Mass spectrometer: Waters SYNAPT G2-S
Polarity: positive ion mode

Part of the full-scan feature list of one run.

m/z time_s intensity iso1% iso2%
368.8843 7 1.3e3 - -
605.4543 7 1.2e3 - -
478.8084 9 2.6e3 - -
672.7747 9 1.2e3 - -
574.7938 10 1.7e3 - -
620.8001 10 1.5e3 - -
374.3263 10 1.3e3 - -
186.9687 10 1.3e3 - -
568.7871 13 1.6e3 - -
224.9263 13 1.4e3 - -
199.9423 13 1.3e3 - -
284.9336 14 2.4e3 - -
448.8319 14 1.8e3 - -
149.0600 14 1.2e3 - -
393.2984 15 1.8e3 - -
453.3708 15 1.2e3 - -
539.3967 17 3.9e3 - -
413.2310 17 1.7e3 - -
470.8249 18 1.3e3 - -
276.9977 19 2.0e3 - -
177.4245 22 3.7e3 - -
365.1495 22 2.8e3 - -
231.0741 22 2.3e3 - -
282.2041 22 1.6e3 - -
313.0972 23 7.2e4 17 49
201.1001 23 5.3e4 12 -
123.0558 23 5.1e4 7 -
315.1930 23 2.6e4 23 -
299.1732 23 1.7e4 21 -
209.0923 23 1.0e4 - -
480.0829 23 9.9e3 42 59
277.1312 23 7.6e3 - -
207.1130 23 6.1e3 - -
316.9294 23 5.8e3 - -
373.0824 23 5.1e3 - -
562.2570 23 5.0e3 - -
167.9942 23 5.0e3 - -
529.2108 23 4.5e3 - -
433.0914 23 4.4e3 - -
491.2064 23 4.1e3 - -
